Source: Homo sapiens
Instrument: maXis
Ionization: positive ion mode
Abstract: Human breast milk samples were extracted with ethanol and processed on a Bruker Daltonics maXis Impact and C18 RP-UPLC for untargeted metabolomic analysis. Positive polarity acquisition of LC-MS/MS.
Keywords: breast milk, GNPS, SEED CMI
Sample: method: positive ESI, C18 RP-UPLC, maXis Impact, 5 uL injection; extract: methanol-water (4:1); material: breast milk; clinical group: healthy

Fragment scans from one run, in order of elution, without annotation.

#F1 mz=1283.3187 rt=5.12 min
strong (>30%): 226.119 436.253 211.145 511.288 640.376 183.149 1059.612 598.306 624.369
medium (5-30%): 533.308 470.240 640.885 327.165 453.246 452.289 862.484 212.143 323.178 952.534 946.539 309.154 115.087 947.535 1016.062 339.199 129.102 697.373 227.118

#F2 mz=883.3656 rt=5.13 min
strong (>30%): 226.119 183.148
medium (5-30%): 436.256 211.142 341.178 640.385 323.174 437.258 226.157 527.313 754.444 625.369 198.121 598.299 217.133 115.088 444.240 227.120 697.366 511.289 339.210 260.104 507.229 565.307 452.285 327.163 84.083 246.135

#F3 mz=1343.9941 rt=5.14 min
strong (>30%): 438.236 439.241
medium (5-30%): 226.118 440.239 381.208 287.137 624.369 341.182 323.163 834.508 268.125 697.367 1292.685 1059.598 1222.311 625.363 493.276 905.431 747.409 195.111 371.230 286.143 324.169 1292.372 947.540 946.550 183.146 1046.577

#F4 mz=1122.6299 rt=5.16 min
strong (>30%): 226.120 436.254 323.173 211.146 624.362
medium (5-30%): 204.089 905.487 887.492 533.304 115.085 183.149 198.125 806.422 1021.554 788.409 946.521 856.490 327.174 473.762 399.225 534.301 1060.618 116.072 511.279 1020.540 268.128 697.357 324.173

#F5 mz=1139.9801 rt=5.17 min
strong (>30%): 226.120 436.254 183.149 211.144 1020.551 323.167 1021.554 1059.618 946.534
medium (5-30%): 533.310 888.477 625.371 327.166 598.304 466.247 507.220 505.319 788.408 257.119 624.373 397.215 905.489 887.471 640.389 893.982 1060.614 952.339 1015.815

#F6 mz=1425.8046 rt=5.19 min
strong (>30%): 226.118 436.252 211.143 598.303
medium (5-30%): 511.287 624.368 183.149 323.171 198.123 1190.419 470.242 437.255 339.205 625.368 327.170 640.379 1190.172 422.244 1016.077 388.165 408.256 101.072 697.362 1059.607 308.193 452.285 946.534 934.509

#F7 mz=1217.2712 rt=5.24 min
strong (>30%): 244.129 226.119
medium (5-30%): 268.127 286.138 1148.607 624.363 339.203 323.171 183.150 371.231 245.131 887.480 408.254 1149.598 598.302 211.146 436.256 512.299 227.119 487.254 1061.627 905.475 185.092 906.487 1059.613 1158.684 187.142 1149.658

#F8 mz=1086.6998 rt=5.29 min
strong (>30%): 226.120 268.131 183.149 381.212 286.140 399.223 436.257 323.173 211.144 624.373 453.241
medium (5-30%): 371.228 507.224 511.287 327.167 697.373 1060.605 729.397 862.480 198.123 470.248 325.188 115.085 169.133 354.174 1060.918 533.305 339.201

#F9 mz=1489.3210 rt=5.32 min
strong (>30%): 436.251 1020.551 887.473 624.370 226.117 399.221 268.128 323.170 533.308 1021.551 511.282 371.230 888.477 381.213
medium (5-30%): 286.142 625.369 788.409 466.247 905.486 534.314 397.220 719.391 355.177 1060.622 1438.121 698.379 211.144 408.253

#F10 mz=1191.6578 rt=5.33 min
strong (>30%): 286.142 226.120 436.254 399.224 268.132 511.283 381.214 1059.618 1020.552 533.305 440.251 946.528 323.174 624.374 211.143 1021.566
medium (5-30%): 905.484 183.149 324.170 906.489 507.231 888.477 327.163 887.474 565.313 437.264 788.407 227.121

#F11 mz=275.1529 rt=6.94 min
strong (>30%): 275.152
medium (5-30%): 257.143 239.131
weak (<5%): 240.133 258.143 226.162 185.046 157.079 171.035 135.085 149.053 121.069 125.030 239.176 115.006 118.994 273.134 197.079 207.101 109.058 129.994 128.987 257.962 259.187 169.042

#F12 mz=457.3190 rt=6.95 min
strong (>30%): 275.153 293.163
medium (5-30%): 257.141 239.131 276.156 294.164
weak (<5%): 311.172 277.189 240.135 258.144 277.156

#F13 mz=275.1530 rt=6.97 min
strong (>30%): 275.152 257.141
medium (5-30%): 239.133
weak (<5%): 258.142 124.016 165.005 240.137 133.020 127.009 223.153 241.131 128.986 214.054 196.951 253.122 226.119 201.048 155.041 161.986 176.873

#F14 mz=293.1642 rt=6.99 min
strong (>30%): 275.152 257.142 293.164 276.154
medium (5-30%): 239.133
weak (<5%): 250.107 258.148 157.069 258.847 276.193 215.016 279.149 133.969 247.125 249.069 129.070 261.139 180.031 241.808 163.027 265.919 169.048 179.080 240.147 243.246

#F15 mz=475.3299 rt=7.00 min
strong (>30%): 275.152
medium (5-30%): 293.161 257.141 240.133 276.153 239.136 309.147 387.139 294.163 109.065 384.935 453.211 277.037 264.268 167.020 315.040 375.052 258.155 372.661 292.930
weak (<5%): 251.026

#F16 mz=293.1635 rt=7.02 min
strong (>30%): 275.152 257.145 293.162
medium (5-30%): 239.129 276.152 277.158 97.997 261.097 210.950 177.149 184.990 105.030 247.084 247.115 140.917 275.191 138.983 236.199 195.027 247.179 173.006 168.054 165.044 182.072 111.098 107.085

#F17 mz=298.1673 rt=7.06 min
strong (>30%): 275.153 257.139 293.164
medium (5-30%): 276.156 239.127 261.072 169.091 134.098 251.112 279.149 211.021 241.108 266.996
weak (<5%): 174.990 130.940 157.094 215.096 237.035 93.073 219.888 121.990 265.122 109.101 151.026

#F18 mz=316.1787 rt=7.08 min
strong (>30%): 275.154 293.167
medium (5-30%): 276.158 257.147 105.033 239.131 138.984 253.090 295.172 149.059 116.978 123.106 178.997 107.008 149.078 170.985 124.040 311.174 273.027 299.164 251.069 134.014 215.034 260.848 316.175 146.977 151.023 243.120

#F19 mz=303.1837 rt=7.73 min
strong (>30%): 303.183 267.163
medium (5-30%): 285.177 286.175 268.165 215.895 123.010 287.208 283.157
weak (<5%): 251.186 286.242 92.906 247.086 207.086 267.325 147.031 295.109 233.105 191.961 209.912 244.210

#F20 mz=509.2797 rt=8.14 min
strong (>30%): 509.276
medium (5-30%): 453.208 337.206 187.008 338.210 153.009 379.284 205.046 467.171 225.047 337.171 245.028 159.023 185.008 379.068

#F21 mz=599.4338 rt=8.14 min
strong (>30%): 337.205
medium (5-30%): 338.212 319.199 355.214 320.196 337.254 109.104 417.210 564.039 324.922 478.336
weak (<5%): 186.077 222.888 339.237 352.978 373.052 465.998 202.899 327.206 335.184 377.350

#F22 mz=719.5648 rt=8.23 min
strong (>30%): 184.072
medium (5-30%): 577.518 578.531 185.078 125.001 579.528
weak (<5%): 282.281 519.255 619.170 504.361 95.104 207.137 413.315 138.975 212.011 308.297 340.307 499.241 335.213 333.266 597.887 426.223 247.238 464.295 256.046 266.261 430.045 375.244

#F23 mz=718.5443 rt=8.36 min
strong (>30%): 184.073 577.520
medium (5-30%): 578.529 185.076 579.534 124.999 339.281
weak (<5%): 165.165 581.547 123.119 678.138 125.131 149.133 622.015 95.087 466.806 133.103 254.973 97.066 488.969 557.490 515.822 264.268 414.324 340.963 507.228 304.911 606.633

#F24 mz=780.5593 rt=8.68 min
strong (>30%): 184.074
medium (5-30%): 780.554 721.481 598.477 597.483 146.983 575.510 576.503 722.499 389.320 599.506 387.289 185.071 723.486 104.110 577.496
weak (<5%): 335.221 125.004 502.343 345.800 356.284 666.483 435.399 204.085 191.175 197.049 388.285 740.069

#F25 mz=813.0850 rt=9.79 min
strong (>30%): 184.073
medium (5-30%): 389.251 679.462 447.293 115.078 175.130 737.493 621.426 563.371 331.207 564.372 117.091 157.121 506.347 796.562 505.343 233.172 503.312 795.548 291.220 313.199 390.270 387.237 565.381 445.276 391.264
weak (<5%): 99.082 264.179

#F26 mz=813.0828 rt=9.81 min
strong (>30%): 184.075
medium (5-30%): 447.293 679.456 505.335 737.518 233.177 389.255 175.132 795.557 563.368 117.090 331.212 371.240 674.528 680.484 621.419 139.114 313.205 651.548 619.437 235.189 234.182 407.309 728.987 262.197 185.083 448.296 483.361

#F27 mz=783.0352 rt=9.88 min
strong (>30%): 184.073
medium (5-30%): 157.130 117.090 533.328 707.451 203.126 200.120 185.074
weak (<5%): 591.376 389.306 87.043 369.223 126.003 417.246 708.447 258.164 291.217 765.491 766.493 473.262 649.410 103.102 362.138 432.293 279.190 223.144 601.522 763.479

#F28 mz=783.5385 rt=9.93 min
strong (>30%): 184.073
medium (5-30%): 533.337 417.245 475.301 591.375 157.131 309.232 389.305 146.981
weak (<5%): 175.137 359.212 568.396 707.445 647.392 649.415 435.299 159.136 87.049 185.088 203.129 765.489 280.201 118.097 184.114 263.239 592.364 213.970 358.080

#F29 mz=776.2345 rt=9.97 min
strong (>30%): 355.071 359.029 299.062 356.072 223.065
medium (5-30%): 429.091 225.042 285.013 371.102 341.017 281.052 357.069 300.066 373.085 167.055 301.060 303.018 266.998 297.081 430.084 415.038 360.035 372.103 387.298 286.012 361.033 374.104 358.088

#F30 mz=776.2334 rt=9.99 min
strong (>30%): 355.070 299.063 359.028 356.069
medium (5-30%): 223.066 371.103 285.013 357.069 281.053 429.094 341.019 372.106 297.079 167.057 415.034 300.065 360.033 445.120 304.020 430.093 301.058 225.040 373.078 286.011 266.996 268.978 184.074 362.028

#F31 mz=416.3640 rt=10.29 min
strong (>30%): 151.076
medium (5-30%): 150.070 191.106 152.082 416.362 177.091
weak (<5%): 123.081 135.080 163.073 164.081 122.072 137.061

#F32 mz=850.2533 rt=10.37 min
strong (>30%): 355.070 359.028 299.063
medium (5-30%): 356.075 285.007 371.099 281.050 429.086 300.059 223.067 360.026 225.044 373.085 357.070 167.056 445.124 361.029 297.085 358.068 374.086 341.013
weak (<5%): 239.095 168.063 372.105 221.081 430.084 267.004 446.124

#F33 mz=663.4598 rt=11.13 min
strong (>30%): 495.265 551.328 439.205 496.268
medium (5-30%): 607.393 552.334 608.387 383.144 440.208 663.457 247.207 232.114 205.109 175.134 497.279 291.265 328.081
weak (<5%): 302.213 117.089 173.085 384.137 551.476 249.007
